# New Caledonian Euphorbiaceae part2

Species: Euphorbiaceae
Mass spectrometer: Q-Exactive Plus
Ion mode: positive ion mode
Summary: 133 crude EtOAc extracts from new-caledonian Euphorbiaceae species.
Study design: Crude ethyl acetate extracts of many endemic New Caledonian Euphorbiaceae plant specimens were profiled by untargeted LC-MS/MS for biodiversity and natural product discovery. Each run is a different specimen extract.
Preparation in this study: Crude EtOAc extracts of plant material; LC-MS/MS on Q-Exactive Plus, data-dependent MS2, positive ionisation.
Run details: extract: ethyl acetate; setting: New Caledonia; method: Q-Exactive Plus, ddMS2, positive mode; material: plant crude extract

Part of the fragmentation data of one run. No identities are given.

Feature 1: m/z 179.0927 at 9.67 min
56.0138  72; 56.0501  3; 59.0609  3; 68.0502  7; 69.0452  3; 70.0656  3; 81.0450  3; 83.0608  5; 84.0559  3; 95.0607  33; 96.0557  8; 96.0811  4; 97.0400  40; 97.0764  9; 109.0764  5; 110.0715  12; 111.0792  3; 111.0916  6; 112.0872  6; 120.0561  5; 121.0762  7; 122.0713  6; 134.9561  5; 136.0869  27; 137.0821  100; 137.1052  7; 138.1024  17; 139.0972  4; 139.1102  3; 150.9515  5; 151.0973  3; 155.9746  3; 161.0818  8; 162.1024  13; 163.0974  3; 179.0928  25

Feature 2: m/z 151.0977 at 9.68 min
56.0502  3; 58.0659  3; 59.0610  2; 67.0297  10; 68.0331  4; 68.0501  11; 69.0453  11; 69.9930  2; 70.0657  2; 80.0501  1; 81.0454  3; 82.0656  4; 83.0609  9; 84.0560  7; 85.0766  2; 93.0453  4; 94.0656  2; 95.0608  5; 96.0562  1; 97.0765  4; 98.0718  1; 107.0605  3; 108.0560  2; 108.0810  1; 109.0765  17; 110.0716  50; 111.0555  1; 111.0794  80; 112.0828  2; 122.0715  4; 123.0918  3; 124.0870  18; 133.0756  2; 134.0714  11; 135.0918  5; 151.0977  100

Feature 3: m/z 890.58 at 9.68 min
476.2133  21; 477.2173  25; 478.2249  15; 485.2329  14; 486.2389  27; 487.2366  19; 503.2430  27; 504.2475  59; 505.2515  51; 506.2585  13; 515.2422  21; 516.2473  38; 517.2515  29; 521.2576  12; 522.2618  27; 523.2667  22; 531.2394  36; 532.2423  100; 533.2455  98; 534.2498  21; 537.2418  11; 549.2460  28; 550.2524  65; 551.2561  60; 552.2612  21; 559.2325  19; 560.2368  53; 561.2405  57; 562.2458  11; 592.2636  46; 593.2662  47; 594.2687  13; 609.2673  12; 610.2737  43; 611.2766  46; 612.2790  13

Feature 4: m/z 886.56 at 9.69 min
69.0706  5; 83.0862  3; 420.2307  4; 459.2168  7; 475.2112  21; 476.2210  5; 477.2248  9; 485.2340  21; 486.2029  5; 492.2546  5; 499.2123  5; 501.2294  6; 502.2373  8; 503.2449  66; 504.2539  5; 513.2284  6; 515.2448  33; 517.2243  5; 521.2597  26; 531.2398  100; 534.2256  4; 535.2299  7; 536.2419  7; 541.2238  8; 547.2340  25; 548.2407  22; 549.2502  59; 550.2575  12; 559.2344  54; 563.2662  6; 577.2450  8; 579.2617  6; 591.2606  48; 607.2548  9; 608.2628  11; 609.2710  47

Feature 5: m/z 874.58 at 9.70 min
69.0697  2; 165.0899  1; 311.2949  2; 459.2183  5; 460.2220  13; 461.2271  14; 462.2339  9; 463.2393  3; 492.2534  3; 493.2562  4; 494.2591  3; 506.2198  2; 507.2249  2; 519.2370  2; 520.2425  5; 521.2472  5; 522.2494  2; 533.2548  30; 534.2582  90; 535.2615  89; 536.2645  19; 549.2835  2; 561.2484  2; 562.2491  3; 563.2573  2; 565.2312  2; 566.2770  2; 567.2928  1; 578.2489  2; 579.2497  2; 592.2685  5; 593.2738  40; 594.2784  100; 595.2821  98; 596.2852  24; 597.2900  2

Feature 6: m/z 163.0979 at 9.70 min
54.0346  75; 55.0379  2; 56.0502  3; 68.0500  2; 72.9376  6; 80.0373  4; 81.0452  58; 82.0485  2; 82.0531  4; 83.0607  2; 90.9483  2; 93.0451  1; 95.0608  12; 97.0764  5; 105.0451  2; 107.0607  2; 107.0859  2; 109.0764  2; 110.0716  2; 112.9669  3; 113.9639  23; 119.0607  1; 120.0557  3; 121.0636  7; 121.0762  7; 121.1013  1; 122.0715  90; 123.0790  6; 123.0920  1; 131.9745  4; 135.0666  1; 136.0869  54; 137.0911  2; 140.0817  4; 146.0708  4; 163.0977  100

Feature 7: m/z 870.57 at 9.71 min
69.0699  1; 459.2179  16; 460.2243  7; 461.2321  3; 473.2362  1; 491.2456  2; 492.2525  4; 505.2188  3; 517.2169  1; 519.2388  8; 520.2454  3; 531.2399  6; 532.2458  5; 533.2551  100; 534.2581  2; 560.2413  3; 561.2490  1; 564.2297  1; 565.2834  2; 577.2454  3; 591.2598  3; 592.2682  34; 593.2760  95

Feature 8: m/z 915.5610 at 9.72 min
69.0706  7; 83.0861  5; 459.2161  12; 475.2115  17; 476.2180  14; 477.2259  5; 485.2333  10; 503.2476  19; 504.2440  5; 515.2466  11; 519.2318  5; 521.2488  8; 531.2397  94; 532.2433  27; 533.2561  11; 535.2346  18; 536.2415  7; 546.2632  6; 547.2394  5; 548.2428  14; 549.2501  100; 550.2541  23; 559.2338  12; 563.2709  6; 577.2415  93; 578.2438  20; 591.2604  51; 592.2650  19; 605.2767  13; 607.2576  8; 608.2630  37; 609.2704  78; 610.2761  15; 636.2702  6; 637.2733  36; 638.2745  10

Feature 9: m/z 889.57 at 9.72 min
460.2224  11; 475.2098  16; 476.2153  30; 477.2202  18; 478.2275  12; 485.2351  15; 486.2401  23; 503.2450  47; 504.2488  73; 505.2542  22; 515.2444  23; 516.2483  31; 518.2285  10; 521.2601  21; 522.2634  32; 523.2664  10; 531.2404  54; 532.2431  100; 533.2472  32; 536.2395  14; 537.2444  11; 548.2419  11; 549.2496  54; 550.2543  82; 551.2589  36; 559.2347  29; 560.2383  59; 561.2426  16; 564.2697  10; 578.2484  12; 591.2611  25; 592.2647  53; 593.2672  20; 609.2706  38; 610.2748  63; 611.2789  24

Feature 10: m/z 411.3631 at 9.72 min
57.0707  9; 67.0550  5; 69.0707  11; 71.0863  9; 79.0550  3; 81.0706  77; 82.0739  3; 83.0862  9; 85.1019  8; 93.0706  8; 95.0862  16; 97.0655  3; 97.1018  8; 105.0705  4; 107.0496  14; 107.0861  8; 109.1017  10; 111.1173  3; 121.1016  7; 123.1170  6; 133.1017  3; 135.1173  9; 145.1015  5; 147.1176  4; 149.1326  6; 157.1014  13; 159.1172  6; 161.1330  3; 163.1486  7; 173.1331  3; 175.1123  3; 177.1641  6; 197.1331  3; 275.2747  3; 393.3530  4; 411.3630  100

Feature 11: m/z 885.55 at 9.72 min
69.0726  3; 446.2506  5; 475.2088  13; 476.2208  3; 477.2208  4; 487.2129  5; 488.2174  2; 490.2400  3; 491.2034  6; 501.2304  17; 502.2412  8; 503.2458  61; 504.2511  5; 505.2192  3; 519.2423  9; 520.2498  6; 521.2609  9; 529.2247  4; 530.2330  3; 531.2411  6; 533.2167  4; 534.2256  10; 535.2266  8; 546.2279  5; 547.2350  100; 548.2404  23; 549.2509  23; 561.2518  4; 563.2733  2; 575.2299  5; 579.2621  21; 589.2437  3; 593.2395  3; 606.2480  8; 607.2563  35; 608.2631  16

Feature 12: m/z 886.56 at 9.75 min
69.0705  7; 420.2303  9; 459.2153  7; 460.2245  4; 475.2112  32; 476.2106  8; 477.2244  13; 485.2335  20; 486.2010  6; 492.2531  8; 499.2124  7; 501.2278  5; 502.2360  11; 503.2441  85; 504.2543  7; 513.2280  6; 515.2438  31; 517.2230  9; 518.2314  5; 521.2588  39; 531.2386  100; 535.2312  11; 536.2400  12; 541.2234  9; 547.2330  26; 548.2402  30; 549.2491  92; 550.2563  19; 559.2332  55; 563.2653  11; 577.2435  13; 579.2618  6; 591.2596  62; 607.2538  9; 608.2617  18; 609.2698  79

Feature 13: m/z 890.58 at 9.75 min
475.2082  15; 476.2127  33; 477.2188  36; 478.2231  20; 486.2385  21; 487.2369  17; 503.2426  39; 504.2470  81; 505.2517  66; 515.2413  18; 516.2472  35; 517.2510  29; 521.2577  18; 522.2630  36; 523.2653  34; 531.2394  31; 532.2421  93; 533.2452  94; 534.2494  23; 537.2418  18; 549.2471  44; 550.2520  100; 551.2564  92; 552.2607  37; 559.2317  17; 560.2363  54; 561.2395  57; 562.2407  15; 579.2495  16; 591.2610  15; 592.2632  52; 593.2660  62; 609.2686  24; 610.2728  69; 611.2765  77; 612.2791  20

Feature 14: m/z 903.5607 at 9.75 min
89.0603  24; 459.2192  55; 460.2246  54; 461.2307  22; 491.1955  22; 492.2109  28; 493.2579  19; 503.2486  49; 504.2549  34; 505.2209  21; 519.2405  100; 520.2445  77; 521.2568  36; 531.2402  79; 532.2456  52; 533.2570  79; 534.2639  38; 537.2540  66; 538.2582  64; 547.2346  47; 548.2358  35; 549.2498  22; 551.2239  20; 565.2449  88; 566.2487  77; 567.2422  21; 582.2429  24; 591.2609  36; 592.2684  94; 593.2704  56; 597.2719  40; 598.2756  24; 607.2546  26; 608.2597  24; 625.2650  39; 626.2695  26

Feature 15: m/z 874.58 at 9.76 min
69.0697  1; 459.2170  4; 460.2213  13; 461.2260  13; 462.2323  8; 463.2399  3; 474.2377  1; 475.2403  1; 488.2576  1; 492.2495  3; 493.2530  4; 494.2581  2; 506.2197  2; 507.2227  2; 519.2336  2; 520.2410  4; 521.2448  5; 522.2493  2; 533.2542  30; 534.2574  88; 535.2606  85; 536.2632  16; 561.2486  2; 562.2513  2; 563.2527  2; 565.2451  1; 566.2758  2; 567.2876  2; 578.2460  2; 579.2515  2; 592.2673  5; 593.2729  39; 594.2774  100; 595.2812  92; 596.2838  22; 597.2855  1

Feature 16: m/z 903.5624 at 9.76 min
69.0705  15; 267.1489  13; 459.2187  40; 460.2247  29; 491.1960  32; 492.1997  27; 501.2313  24; 502.2346  15; 503.2473  47; 505.2218  24; 518.2339  14; 519.2405  100; 520.2463  40; 531.2393  64; 532.2446  21; 533.2570  58; 536.2482  15; 537.2515  59; 538.2578  27; 547.2336  45; 548.2289  18; 549.2399  13; 563.2299  16; 564.2346  25; 565.2444  97; 566.2451  36; 580.2431  13; 581.2338  16; 582.2433  19; 591.2612  37; 592.2677  68; 593.2542  20; 597.2709  35; 607.2538  21; 624.2616  14; 625.2657  33

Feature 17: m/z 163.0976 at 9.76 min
54.0345  82; 55.0378  2; 56.0502  2; 68.0501  3; 72.9376  4; 80.0373  4; 81.0452  66; 82.0485  2; 82.0530  3; 83.0609  2; 90.9483  1; 93.0451  2; 94.0655  1; 95.0608  12; 97.0765  6; 105.0449  2; 107.0607  2; 109.0763  2; 110.0717  1; 112.9671  2; 113.9638  20; 120.0560  3; 121.0635  7; 121.0763  6; 122.0474  2; 122.0715  100; 123.0789  6; 123.0921  2; 131.9740  4; 135.0665  1; 136.0869  56; 137.0905  2; 140.0818  5; 146.0712  4; 163.0977  97

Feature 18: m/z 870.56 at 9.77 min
459.2185  17; 460.2255  8; 461.2331  3; 473.2356  1; 487.2573  1; 491.2463  2; 492.2531  4; 505.2205  2; 519.2396  8; 520.2446  3; 531.2404  6; 532.2465  5; 533.2558  100; 534.2584  2; 560.2426  3; 561.2496  2; 564.2304  1; 565.2844  2; 577.2460  3; 591.2598  2; 592.2690  35; 593.2769  94

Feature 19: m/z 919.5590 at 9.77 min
69.0708  16; 239.1545  15; 253.1340  13; 267.1500  15; 475.2135  44; 476.2186  21; 477.2273  13; 503.2423  17; 517.2286  14; 519.2454  25; 521.2188  13; 533.2252  12; 534.2266  14; 535.2355  52; 536.2453  18; 537.2347  13; 547.2355  73; 548.2424  40; 549.2532  81; 550.2589  16; 563.2287  17; 565.2534  14; 567.2207  13; 575.2309  21; 579.2641  33; 580.2571  12; 581.2393  30; 591.2236  14; 593.2408  18; 598.2418  11; 607.2568  64; 608.2640  100; 609.2673  20; 613.2690  20; 623.2490  16; 641.2636  26

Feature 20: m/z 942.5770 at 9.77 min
459.2190  62; 460.2249  41; 475.2120  56; 476.2150  17; 492.2578  31; 501.2346  20; 503.2492  44; 505.2233  26; 517.2214  14; 519.2443  96; 520.2484  35; 531.2415  89; 532.2474  35; 533.2592  79; 534.2610  18; 535.2346  55; 536.2411  15; 547.2357  100; 548.2395  40; 549.2526  46; 560.2451  13; 563.2276  36; 565.2451  28; 575.2296  28; 576.2385  13; 577.2480  15; 579.2220  76; 580.2241  14; 581.2385  15; 591.2629  48; 592.2705  88; 593.2643  27; 607.2562  65; 608.2634  99; 609.2673  22; 623.2484  13

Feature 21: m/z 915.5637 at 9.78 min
69.0704  6; 459.2153  13; 460.2235  5; 475.2079  12; 476.2160  9; 477.2248  4; 485.2330  6; 487.2519  7; 503.2480  14; 504.2540  5; 515.2449  6; 519.2332  6; 520.2474  4; 521.2592  7; 531.2388  100; 532.2431  28; 533.2560  13; 535.2325  12; 536.2382  4; 548.2409  10; 549.2492  83; 550.2530  18; 559.2331  10; 563.2690  5; 577.2438  75; 578.2479  19; 590.2531  6; 591.2593  59; 592.2641  24; 593.2759  6; 607.2537  6; 608.2625  26; 609.2695  60; 610.2742  12; 637.2649  25; 638.2683  5

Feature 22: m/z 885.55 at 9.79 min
446.2505  5; 475.2083  17; 476.2213  4; 477.2220  5; 487.2098  5; 489.2307  3; 490.2385  3; 491.2023  7; 501.2288  20; 502.2376  9; 503.2448  69; 504.2487  6; 505.2180  3; 519.2415  9; 520.2480  7; 521.2598  10; 529.2231  5; 530.2304  4; 531.2412  7; 533.2146  5; 534.2254  10; 535.2375  9; 546.2259  5; 547.2337  100; 548.2391  22; 549.2495  30; 561.2510  3; 563.2726  3; 564.2367  3; 575.2294  7; 579.2609  22; 589.2449  3; 593.2385  3; 606.2473  10; 607.2547  40; 608.2619  20

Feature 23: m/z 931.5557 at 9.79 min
69.0708  11; 239.1543  9; 475.2132  8; 491.2003  10; 501.2309  20; 502.2314  8; 503.2483  40; 504.2495  11; 519.2429  26; 520.2480  9; 529.2213  8; 531.2408  14; 533.2202  8; 534.2266  9; 537.2527  44; 538.2593  15; 547.2352  100; 548.2399  28; 549.2419  8; 557.2209  11; 565.2477  40; 566.2521  15; 575.2292  34; 579.2656  16; 581.2366  12; 593.2404  26; 597.2714  17; 603.2213  9; 606.2482  10; 607.2570  57; 608.2608  11; 623.2504  9; 625.2676  29; 626.2686  7; 635.2531  15; 653.2614  12

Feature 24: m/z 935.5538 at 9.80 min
69.0706  17; 239.1553  16; 253.1347  17; 267.1501  31; 268.1565  13; 269.1636  13; 477.2352  10; 491.2030  51; 492.2119  28; 493.2261  33; 501.2346  28; 503.2408  29; 517.2250  14; 518.2297  14; 519.2445  61; 521.2171  24; 523.2274  20; 529.2197  14; 535.2291  19; 536.2452  24; 537.2318  27; 547.2346  22; 549.2205  17; 550.2214  21; 551.2302  43; 552.2365  13; 563.2283  28; 564.2401  27; 565.2465  100; 566.2474  24; 579.2247  20; 581.2426  17; 595.2589  30; 608.2291  15; 623.2530  55; 624.2529  18

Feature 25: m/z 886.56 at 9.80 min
69.0707  7; 420.2318  9; 459.2173  7; 475.2132  30; 476.2138  8; 477.2264  14; 485.2350  18; 486.2047  5; 492.2546  7; 499.2149  7; 501.2296  6; 502.2376  9; 503.2460  91; 504.2569  7; 513.2300  7; 515.2457  33; 517.2253  9; 518.2334  5; 521.2604  40; 531.2407  100; 534.2259  4; 535.2324  11; 536.2424  11; 541.2249  9; 547.2351  24; 548.2421  30; 549.2511  98; 550.2585  21; 559.2354  57; 563.2673  13; 577.2460  14; 579.2635  5; 591.2617  67; 607.2571  9; 608.2645  17; 609.2720  87

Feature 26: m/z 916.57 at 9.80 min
69.0707  10; 83.0863  6; 459.2159  13; 460.2227  10; 475.2109  14; 476.2175  12; 477.2232  7; 487.2545  8; 503.2486  18; 504.2520  10; 515.2479  9; 519.2337  7; 521.2626  7; 531.2407  100; 532.2441  62; 533.2549  20; 534.2629  6; 535.2350  13; 536.2396  9; 548.2402  10; 549.2511  85; 550.2548  44; 551.2612  6; 559.2368  9; 560.2398  6; 577.2461  68; 578.2492  42; 591.2619  59; 592.2657  45; 593.2726  14; 607.2558  6; 608.2648  25; 609.2712  61; 610.2755  31; 637.2665  24; 638.2709  13

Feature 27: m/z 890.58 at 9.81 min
476.2158  32; 477.2191  33; 478.2272  24; 486.2409  19; 487.2478  15; 503.2447  38; 504.2493  84; 505.2530  68; 506.2581  15; 515.2429  17; 516.2483  33; 517.2524  26; 521.2618  14; 522.2639  41; 523.2680  34; 531.2414  34; 532.2435  91; 533.2470  86; 534.2523  21; 537.2433  17; 549.2484  47; 550.2538  100; 551.2581  94; 552.2625  36; 559.2351  16; 560.2383  52; 561.2421  52; 579.2534  15; 591.2631  14; 592.2651  46; 593.2681  56; 594.2706  14; 609.2706  22; 610.2750  72; 611.2784  84; 612.2817  20

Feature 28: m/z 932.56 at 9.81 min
69.0707  13; 475.2089  13; 491.2012  13; 501.2309  17; 502.2412  14; 503.2483  50; 504.2519  24; 519.2435  27; 520.2485  19; 531.2413  22; 532.2463  12; 534.2267  11; 537.2524  44; 538.2569  33; 547.2354  100; 548.2388  62; 549.2454  17; 565.2466  46; 566.2507  29; 575.2312  34; 576.2321  23; 579.2627  17; 580.2587  15; 581.2418  17; 582.2480  12; 593.2407  25; 594.2437  15; 597.2729  24; 598.2752  12; 606.2493  12; 607.2565  52; 608.2604  31; 625.2667  31; 626.2705  19; 635.2547  15; 636.2563  11

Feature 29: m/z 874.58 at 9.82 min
69.0707  2; 459.2186  4; 460.2227  13; 461.2272  16; 462.2325  8; 463.2393  3; 474.2373  1; 488.2507  1; 489.2553  1; 492.2507  3; 493.2549  4; 494.2582  2; 506.2208  2; 507.2253  2; 519.2351  2; 520.2435  5; 521.2465  5; 522.2522  2; 533.2559  32; 534.2592  91; 535.2622  84; 536.2652  18; 561.2505  2; 562.2512  3; 563.2589  1; 566.2828  2; 567.2933  2; 578.2451  2; 579.2548  2; 580.2574  1; 592.2686  6; 593.2747  41; 594.2791  100; 595.2830  95; 596.2859  24; 597.2894  1

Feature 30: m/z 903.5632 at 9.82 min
69.0707  16; 267.1499  18; 459.2184  51; 460.2268  33; 491.2007  29; 492.2112  21; 501.2319  19; 503.2518  29; 505.2267  24; 519.2419  100; 520.2462  45; 531.2419  76; 532.2498  21; 533.2598  63; 534.2648  17; 537.2537  60; 538.2606  22; 547.2350  38; 551.2278  15; 564.2347  24; 565.2463  96; 566.2499  39; 567.2256  18; 575.2267  18; 580.2486  18; 581.2410  25; 582.2475  35; 591.2632  39; 592.2704  80; 593.2430  40; 597.2727  78; 598.2756  17; 607.2579  19; 610.2391  17; 624.2504  17; 625.2666  63

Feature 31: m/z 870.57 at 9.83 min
459.2188  18; 460.2257  8; 461.2337  3; 473.2356  1; 487.2578  1; 491.2459  2; 492.2537  4; 505.2205  3; 517.2176  1; 519.2401  9; 520.2455  3; 531.2408  7; 532.2466  5; 533.2563  100; 534.2585  2; 560.2426  2; 561.2485  1; 564.2302  1; 565.2839  2; 577.2462  3; 591.2613  3; 592.2695  33; 593.2773  91

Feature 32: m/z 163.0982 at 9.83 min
54.0347  93; 55.0380  2; 56.0503  2; 68.0503  2; 72.9380  1; 80.0376  5; 81.0455  71; 82.0487  2; 82.0533  3; 83.0612  2; 95.0611  10; 97.0767  4; 98.0720  1; 107.0611  2; 113.9643  5; 120.0563  2; 121.0644  9; 121.0765  3; 122.0718  100; 123.0794  3; 136.0874  51; 137.0911  3; 139.0748  1; 140.0822  5; 146.0714  2; 163.0982  84

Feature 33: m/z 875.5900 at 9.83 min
69.0700  2; 459.2194  3; 460.2218  10; 461.2268  14; 462.2313  11; 463.2374  5; 464.2462  3; 492.2501  2; 493.2545  3; 494.2581  3; 495.2594  2; 506.2292  1; 507.2239  2; 508.2346  2; 519.2393  1; 520.2436  3; 521.2476  4; 522.2498  3; 523.2543  1; 533.2561  16; 534.2591  58; 535.2623  89; 536.2652  60; 537.2691  8; 562.2516  3; 563.2545  2; 567.2859  2; 568.2902  1; 579.2527  2; 580.2560  2; 592.2681  2; 593.2745  15; 594.2790  57; 595.2826  100; 596.2859  73; 597.2915  12

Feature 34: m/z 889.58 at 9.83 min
460.2223  11; 475.2115  19; 476.2150  30; 477.2223  22; 478.2294  15; 485.2334  14; 486.2416  19; 503.2450  53; 504.2490  82; 505.2549  25; 515.2451  22; 516.2487  34; 518.2278  12; 521.2608  26; 522.2647  38; 523.2658  13; 531.2407  56; 532.2438  95; 533.2476  33; 536.2404  14; 537.2450  11; 548.2421  14; 549.2501  68; 550.2547  100; 551.2593  47; 559.2347  30; 560.2385  58; 561.2426  21; 564.2712  12; 578.2476  13; 591.2611  27; 592.2655  61; 593.2662  22; 609.2715  47; 610.2755  85; 611.2788  32

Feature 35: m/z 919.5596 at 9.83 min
69.0706  13; 239.1545  16; 253.1338  14; 267.1499  29; 268.1579  21; 475.2149  39; 476.2198  18; 477.2292  14; 517.2259  12; 519.2462  27; 520.2493  22; 531.2404  12; 535.2369  62; 536.2408  24; 547.2353  67; 548.2411  33; 549.2521  81; 550.2577  20; 553.2399  17; 563.2294  15; 565.2426  15; 575.2282  18; 579.2637  31; 580.2554  17; 581.2417  25; 591.2279  16; 593.2459  25; 595.2502  14; 596.2422  13; 598.2423  14; 607.2584  74; 608.2642  100; 609.2699  27; 613.2676  29; 623.2479  13; 641.2659  37

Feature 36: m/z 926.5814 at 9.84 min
459.2182  47; 460.2250  29; 461.2286  7; 475.2127  27; 476.2185  10; 491.2485  7; 492.2514  21; 501.2294  12; 503.2474  50; 504.2431  11; 505.2273  9; 519.2418  57; 520.2459  32; 521.2637  15; 531.2407  88; 532.2465  34; 533.2578  69; 534.2537  13; 535.2334  24; 536.2390  10; 547.2353  91; 548.2386  34; 549.2510  45; 550.2554  10; 560.2405  15; 574.2437  9; 575.2431  13; 576.2380  11; 579.2595  23; 591.2623  66; 592.2693  100; 593.2762  36; 607.2570  69; 608.2637  77; 609.2670  13; 648.2762  8

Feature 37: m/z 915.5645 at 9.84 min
69.0704  6; 83.0860  4; 459.2144  10; 460.2166  6; 473.2334  4; 475.2120  11; 476.2208  8; 477.2256  5; 485.2334  5; 487.2480  6; 503.2455  14; 504.2480  4; 515.2469  7; 519.2333  6; 520.2422  5; 521.2482  5; 531.2396  100; 532.2434  31; 533.2556  13; 535.2357  11; 548.2414  10; 549.2502  73; 550.2541  15; 559.2329  9; 563.2676  7; 577.2452  63; 578.2490  16; 591.2608  70; 592.2653  25; 593.2720  7; 607.2527  4; 608.2630  25; 609.2710  56; 610.2748  12; 637.2648  23; 638.2670  4

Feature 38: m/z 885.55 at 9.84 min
69.0723  2; 446.2502  6; 475.2085  15; 476.2217  4; 477.2210  5; 487.2101  5; 491.2036  7; 501.2299  18; 502.2410  8; 503.2454  71; 504.2520  5; 505.2210  4; 519.2427  9; 520.2483  7; 521.2608  10; 529.2244  5; 530.2324  3; 531.2414  8; 533.2159  5; 534.2260  9; 535.2375  8; 546.2267  3; 547.2345  100; 548.2401  21; 549.2503  29; 561.2507  3; 563.2681  3; 564.2360  3; 575.2291  7; 579.2620  22; 589.2469  4; 593.2407  3; 606.2479  8; 607.2554  37; 608.2631  17; 609.2717  2

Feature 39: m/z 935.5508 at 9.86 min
69.0705  21; 239.1537  18; 253.1333  20; 266.1412  15; 267.1494  29; 268.1562  21; 491.2011  49; 492.2099  25; 493.2224  31; 501.2311  38; 503.2514  36; 505.2262  18; 517.2201  13; 518.2245  14; 519.2411  74; 520.2446  17; 521.2179  24; 534.2217  13; 535.2395  24; 536.2464  26; 537.2158  33; 547.2364  19; 550.2275  17; 551.2292  50; 552.2388  23; 563.2285  27; 564.2381  29; 565.2443  100; 566.2513  28; 579.2208  20; 581.2416  25; 595.2596  28; 609.2358  19; 623.2490  52; 624.2550  17; 639.2425  14

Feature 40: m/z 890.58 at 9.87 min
476.2141  30; 477.2186  33; 478.2261  22; 486.2385  23; 487.2473  16; 503.2437  39; 504.2483  83; 505.2527  68; 506.2600  15; 515.2422  18; 516.2485  32; 517.2514  32; 521.2595  15; 522.2637  35; 523.2654  33; 531.2403  33; 532.2431  86; 533.2462  91; 534.2513  21; 537.2436  16; 549.2483  42; 550.2532  100; 551.2573  95; 552.2616  36; 559.2350  18; 560.2382  50; 561.2410  53; 578.2483  14; 579.2521  15; 592.2646  45; 593.2675  62; 594.2690  16; 609.2700  21; 610.2739  68; 611.2776  77; 612.2807  19
